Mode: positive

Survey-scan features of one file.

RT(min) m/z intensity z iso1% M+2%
14.93 620.621 2.2e1 - - -
14.93 590.569 1.9e1 - - -
14.93 570.484 1.5e1 - - -
14.93 578.558 2.2e1 - - -
14.93 540.553 2.2e1 - - -
14.93 607.594 1.3e1 - - -
14.94 145.957 3.0e1 - - -
14.94 520.489 2.4e1 - - -
14.94 574.546 1.7e1 - - -
14.94 661.634 1.5e1 - - -
14.94 533.495 1.1e1 - - -
14.94 457.362 1.0e1 - - -
14.95 645.626 1.3e1 - - -
14.96 536.526 2.6e1 - - -
14.96 658.632 1.6e1 - - -
14.96 595.612 1.5e1 - - -
14.96 581.598 1.5e1 - - -
14.96 147.956 1.2e1 - - -
14.96 494.812 1.1e1 - - -
14.97 313.913 1.8e1 - - -
14.97 182.197 1.8e1 - - -
14.97 492.464 1.3e1 - - -
14.98 594.598 2.3e1 - - -
14.98 632.620 2.1e1 - - -
14.98 114.016 1.8e1 - - -
14.98 146.989 1.5e1 - - -
14.98 542.561 1.0e1 - - -
14.98 534.502 2.3e1 - - -
14.99 580.580 2.2e1 - - -
14.99 618.599 2.0e1 - - -
14.99 648.635 2.0e1 - - -
14.99 567.577 1.3e1 - - -
14.99 103.958 1.2e1 - - -
15.00 508.492 2.8e1 - - -
15.00 524.529 2.7e1 - - -
15.00 578.569 2.6e1 - - -
15.00 620.607 2.3e1 - - -
15.00 498.511 1.9e1 - - -
15.00 638.666 1.1e1 - - -
15.00 547.504 1.1e1 - - -
15.00 357.266 9.1e0 - - -
15.01 648.651 2.7e1 - - -
15.01 158.965 1.9e1 - - -
15.01 672.625 1.8e1 - - -
15.01 553.541 1.7e1 - - -
15.01 244.888 1.6e1 - - -
15.01 588.550 1.4e1 - - -
15.01 102.128 1.0e1 - - -
15.02 182.970 5.5e1 - - -
15.02 286.907 2.0e1 - - -
15.02 644.617 1.5e1 - - -
15.02 523.509 1.5e1 - - -
15.02 542.227 1.1e1 - - -
15.03 165.996 3.5e1 - - -
15.03 622.624 2.6e1 - - -
15.03 183.968 1.1e1 - - -
15.04 550.530 3.1e1 - - -
15.04 114.020 2.6e1 - - -
15.04 548.525 2.6e1 - - -
15.04 778.525 1.8e1 - - -
15.04 336.319 1.5e1 - - -
15.04 623.655 1.3e1 - - -
15.04 746.555 1.2e1 - - -
15.04 496.489 2.8e1 1 29 -
15.04 530.472 1.3e1 - - -
15.04 686.625 1.1e1 - - -
15.05 565.543 1.8e1 - - -
15.05 605.590 1.5e1 - - -
15.05 102.511 1.1e1 - - -
15.06 546.505 2.4e1 - - -
15.06 560.525 2.2e1 - - -
15.06 117.962 2.1e1 - - -
15.06 504.464 1.6e1 - - -
15.06 544.492 1.5e1 - - -
15.06 137.969 1.5e1 - - -
15.06 609.621 1.4e1 - - -
15.06 633.602 1.2e1 - - -
15.06 201.979 1.1e1 - - -
15.07 144.987 4.1e1 - - -
15.07 534.508 2.4e1 - - -
15.07 649.659 1.4e1 - - -
15.07 617.572 1.3e1 - - -
15.08 632.630 2.0e1 - - -
15.08 616.587 2.0e1 - - -
15.08 927.245 1.5e1 - - -
15.09 186.983 5.2e1 - - -
15.09 313.905 2.3e1 - - -
15.09 286.917 2.2e1 - - -
15.09 449.270 1.6e1 - - -
15.09 674.655 1.5e1 - - -
15.09 582.230 1.1e1 - - -
15.09 145.957 4.3e1 - - -
15.09 541.214 4.1e1 - - -
15.09 284.913 4.0e1 - - -
15.09 522.505 2.5e1 - - -
15.09 588.545 2.0e1 - - -
15.09 595.604 1.9e1 - - -
15.09 607.602 1.7e1 - - -
15.09 659.638 1.4e1 - - -
15.09 113.519 1.2e1 - - -
15.09 207.024 1.2e1 - - -
15.10 620.619 2.9e1 - - -
15.10 634.636 2.5e1 - - -
15.10 302.983 2.4e1 - - -
15.10 630.583 2.2e1 - - -
15.10 570.508 1.4e1 - - -
15.11 245.889 5.0e1 - - -
15.11 604.580 3.0e1 - - -
15.11 634.629 2.3e1 - - -
15.11 563.549 1.8e1 - - -
15.11 591.579 1.5e1 - - -
15.11 509.504 1.4e1 - - -
15.11 702.693 1.2e1 - - -
15.11 112.086 1.0e1 - - -
15.11 436.387 1.0e1 - - -
15.12 453.791 2.7e1 - - -
15.12 520.495 2.6e1 - - -
15.12 594.596 2.4e1 - - -
15.12 467.293 2.3e1 - - -
15.12 103.963 2.0e1 - - -
15.12 686.662 1.4e1 - - -
15.12 497.484 1.3e1 - - -
15.13 138.982 3.3e1 - - -
15.13 518.472 1.9e1 - - -
15.13 664.683 1.4e1 - - -
15.13 688.679 1.4e1 - - -
15.13 102.128 1.0e1 - - -
15.14 145.960 5.2e1 - - -
15.14 101.509 4.6e1 - - -
15.14 241.892 2.6e1 - - -
15.14 543.207 2.0e1 - - -
15.14 101.969 1.3e1 - - -
15.14 791.234 1.0e1 - - -
15.14 109.520 9.1e0 - - -
15.15 540.556 2.5e1 - - -
15.15 113.971 2.1e1 - - -
15.15 664.664 2.0e1 - - -
15.15 662.661 1.8e1 - - -
15.15 114.017 2.7e1 - - -
15.15 125.975 1.8e1 - - -
15.15 659.640 1.6e1 - - -
15.15 575.553 1.5e1 - - -
15.15 102.507 1.3e1 - - -
15.15 657.614 1.3e1 - - -
15.15 215.896 1.1e1 - - -
15.16 138.984 3.5e1 - - -
15.16 110.020 3.4e1 - - -
15.16 652.686 2.1e1 - - -
15.16 105.957 1.0e1 - - -
15.17 551.541 1.6e1 - - -
15.17 661.631 1.2e1 - - -
15.17 692.699 1.1e1 - - -
15.18 453.785 3.3e1 - - -
15.18 146.987 2.9e1 - - -
15.18 620.625 2.9e1 - - -
15.18 508.278 2.4e1 - - -
15.18 512.516 2.3e1 - - -
15.18 715.203 2.0e1 - - -
15.18 302.987 1.7e1 - - -
15.18 573.532 1.0e1 - - -
15.19 165.995 5.0e1 - - -
15.19 245.885 4.9e1 - - -
15.19 622.639 3.6e1 1 47 -
15.19 156.997 2.2e1 - - -
15.19 690.688 1.9e1 - - -
15.19 498.509 1.9e1 - - -
15.19 666.691 1.7e1 - - -
15.19 188.984 1.0e1 - - -
15.19 514.530 9.1e0 - - -
15.20 608.612 3.2e1 - - -
15.20 494.467 2.2e1 - - -
15.20 124.968 1.9e1 - - -
15.20 381.216 1.5e1 - - -
15.20 561.529 1.4e1 - - -
15.20 542.212 1.2e1 - - -
15.20 550.546 3.3e1 - - -
15.20 113.520 1.5e1 - - -
15.21 526.543 3.1e1 - - -
15.21 100.962 3.0e1 - - -
15.21 520.489 2.4e1 - - -
15.21 286.912 2.4e1 - - -
15.21 466.435 2.2e1 - - -
15.21 927.253 1.8e1 - - -
15.21 702.559 1.0e1 - - -
15.22 541.211 4.5e1 - - -
15.22 223.997 4.3e1 - - -
15.22 522.510 4.1e1 - - -
15.22 603.574 2.2e1 - - -
15.22 527.535 1.4e1 - - -
15.22 530.478 1.3e1 - - -
15.22 424.374 1.2e1 - - -
15.22 442.448 1.1e1 - - -
15.22 137.966 1.1e1 - - -
15.23 453.793 3.4e1 - - -
15.23 117.964 2.8e1 - - -
15.23 532.490 2.5e1 - - -
15.23 646.631 2.5e1 - - -
15.23 660.655 2.0e1 - - -
15.23 470.466 1.4e1 - - -
15.23 282.915 1.0e1 - - -
15.24 576.554 4.0e1 - - -
15.24 636.649 3.1e1 - - -
15.24 644.625 2.5e1 - - -
15.24 609.616 2.3e1 - - -
15.24 523.502 2.2e1 - - -
15.24 656.631 2.2e1 - - -
15.24 103.961 2.1e1 - - -
15.24 672.654 1.9e1 - - -
15.24 313.910 1.8e1 - - -
15.24 185.998 1.5e1 - - -
15.24 105.955 1.1e1 - - -
15.25 284.917 4.2e1 - - -
15.25 632.613 2.8e1 - - -
15.25 560.519 2.6e1 - - -
15.25 927.230 1.9e1 - - -
15.25 547.509 1.6e1 - - -
15.25 801.526 1.4e1 - - -
15.25 545.489 1.2e1 - - -
15.25 341.912 9.6e0 - - -
15.26 138.983 4.0e1 - - -
15.26 604.587 2.9e1 - - -
15.26 624.649 2.5e1 - - -
15.26 504.449 1.6e1 - - -
15.26 541.570 1.5e1 - - -
15.26 598.533 1.5e1 - - -
15.26 500.515 1.2e1 - - -
15.26 109.523 9.1e0 - - -
15.26 131.535 9.1e0 - - -
15.26 620.614 3.6e1 - - -
15.26 615.532 2.2e1 - - -
15.26 660.641 2.1e1 - - -
15.26 680.714 1.3e1 - - -
15.26 111.280 1.2e1 - - -
15.27 634.633 2.8e1 - - -
15.27 778.544 2.2e1 - - -
15.27 600.533 2.0e1 - - -
15.27 241.887 1.9e1 - - -
15.27 313.915 1.6e1 - - -
15.27 569.584 1.5e1 - - -
15.28 578.563 3.5e1 - - -
15.28 314.283 2.1e1 - - -
15.28 256.916 2.1e1 - - -
15.28 258.913 1.3e1 - - -
15.28 471.334 1.3e1 - - -
15.29 186.985 5.2e1 - - -
15.29 646.613 2.7e1 - - -
15.29 582.594 2.5e1 - - -
15.29 124.971 1.6e1 - - -
15.29 507.481 1.4e1 - - -
15.29 639.164 1.3e1 - - -
15.29 714.703 1.1e1 - - -
15.30 534.509 3.8e1 - - -
15.30 453.786 3.6e1 - - -
15.30 512.522 2.9e1 - - -
15.30 662.662 2.6e1 - - -
15.30 637.643 1.7e1 - - -
15.30 427.315 1.6e1 - - -
15.30 225.001 1.1e1 - - -
15.30 154.969 1.0e1 - - -
15.30 445.307 9.1e0 - - -
15.31 510.506 3.8e1 1 50 -
15.31 574.541 3.0e1 - - -
15.31 590.571 3.0e1 - - -
15.31 664.675 2.6e1 - - -
15.31 676.671 2.2e1 - - -
15.31 607.609 1.9e1 - - -
15.31 598.631 1.9e1 - - -
15.31 182.192 1.6e1 - - -
15.31 746.556 1.1e1 - - -
15.31 593.282 5.1e1 - - -
15.31 622.628 3.6e1 - - -
15.31 520.484 2.3e1 - - -
15.31 586.544 2.1e1 - - -
15.31 508.280 1.9e1 - - -
15.31 614.587 1.8e1 - - -
15.31 494.824 1.8e1 - - -
15.31 559.141 1.1e1 - - -
15.32 588.546 3.0e1 - - -
15.32 553.554 2.2e1 - - -
15.32 692.688 2.1e1 - - -
15.33 574.526 2.8e1 - - -
15.33 630.607 2.7e1 - - -
15.33 581.584 2.6e1 - - -
15.33 567.573 2.3e1 - - -
15.33 167.991 1.9e1 - - -
15.33 417.740 1.5e1 - - -
15.33 113.521 1.4e1 - - -
15.34 142.995 4.3e1 - - -
15.34 565.550 2.5e1 - - -
15.34 518.472 1.7e1 - - -
15.34 188.981 1.1e1 - - -
15.35 568.594 3.1e1 - - -
15.35 624.639 2.8e1 - - -
15.35 441.321 2.4e1 - - -
15.35 642.602 2.2e1 - - -
15.35 487.382 1.1e1 - - -
15.36 560.525 3.2e1 - - -
15.36 610.636 2.5e1 - - -
15.36 649.632 2.1e1 - - -
15.36 481.325 1.8e1 - - -
15.36 677.676 1.6e1 - - -
15.37 536.519 4.3e1 - - -
15.37 577.549 2.7e1 - - -
15.37 815.506 1.9e1 - - -
15.37 527.542 1.5e1 - - -
15.37 102.130 1.5e1 - - -
15.37 449.269 1.2e1 - - -
15.37 507.270 5.0e1 - - -
15.37 801.554 3.5e1 - - -
15.37 514.529 1.6e1 - - -
15.37 391.289 9.1e0 - - -
15.38 538.538 5.3e1 - - -
15.38 592.581 4.9e1 - - -
15.38 564.558 4.7e1 - - -
15.38 622.638 4.4e1 - - -
15.38 566.567 4.3e1 - - -
15.38 568.589 3.9e1 - - -
15.38 482.475 2.6e1 1 46 -
15.38 498.515 2.5e1 - - -
15.38 314.278 2.1e1 - - -
15.38 497.306 1.0e1 - - -
15.39 578.573 4.2e1 - - -
15.39 618.611 3.2e1 - - -
15.39 146.986 3.0e1 - - -
15.39 110.021 2.4e1 - - -
15.39 558.514 1.8e1 - - -
15.39 570.485 1.5e1 - - -
15.39 401.292 1.3e1 - - -
15.39 663.474 1.0e1 - - -
15.40 548.520 4.4e1 - - -
15.40 634.630 4.2e1 - - -
15.40 590.572 4.1e1 - - -
15.40 648.650 3.6e1 - - -
15.40 100.962 2.5e1 - - -
15.40 672.645 2.4e1 - - -
15.40 544.478 2.2e1 - - -
15.40 643.606 2.2e1 - - -
15.40 541.555 1.9e1 - - -
15.40 583.609 1.6e1 - - -
15.40 185.993 1.0e1 - - -
15.41 594.592 5.1e1 - - -
15.41 550.536 4.6e1 - - -
15.41 554.573 4.1e1 - - -
15.41 606.606 3.8e1 - - -
15.41 574.544 3.3e1 - - -
15.41 508.487 2.8e1 - - -
15.41 573.517 2.2e1 - - -
15.41 492.458 1.9e1 - - -
15.41 645.632 1.8e1 - - -
15.41 611.632 1.5e1 - - -
15.41 706.733 1.2e1 - - -
15.41 313.911 1.2e1 - - -
15.41 125.977 1.0e1 - - -
15.42 540.560 3.9e1 - - -
15.42 664.656 2.7e1 - - -
15.42 556.585 2.5e1 - - -
15.42 589.556 2.3e1 - - -
15.42 137.969 1.7e1 - - -
15.42 575.540 1.5e1 - - -
15.42 537.530 3.1e1 - - -
15.42 639.646 1.4e1 - - -
15.43 526.535 3.9e1 - - -
15.43 609.605 2.9e1 - - -
15.43 581.590 2.5e1 - - -
15.43 673.636 1.6e1 - - -
15.43 422.369 1.4e1 - - -
15.43 336.312 1.3e1 - - -
15.43 109.523 1.1e1 - - -
15.44 646.626 4.1e1 - - -
15.44 602.574 3.7e1 - - -
15.44 284.918 3.5e1 - - -
15.44 560.512 2.8e1 - - -
15.44 572.512 2.6e1 - - -
15.44 662.663 2.5e1 - - -
15.44 690.675 2.2e1 - - -
15.44 563.533 2.1e1 - - -
15.44 158.969 2.0e1 - - -
15.44 484.490 1.7e1 - - -
15.44 687.667 1.1e1 - - -
15.45 604.585 3.8e1 - - -
15.45 582.601 3.4e1 - - -
15.45 114.018 2.8e1 - - -
15.45 561.521 2.5e1 - - -
15.45 567.563 2.5e1 - - -
15.45 647.643 2.4e1 - - -
15.45 256.914 1.8e1 - - -
15.45 487.356 1.2e1 - - -
15.45 641.608 1.0e1 - - -
15.45 102.508 1.0e1 - - -
15.46 590.564 4.3e1 - - -
15.46 549.514 2.4e1 - - -
15.46 702.680 2.0e1 - - -
15.46 631.608 1.7e1 - - -
15.46 509.492 1.6e1 - - -
15.46 768.546 1.1e1 - - -
15.46 228.201 9.8e0 - - -
15.46 371.274 9.1e0 - - -
15.47 522.509 3.8e1 - - -
15.47 632.617 3.5e1 - - -
15.47 579.578 2.8e1 - - -
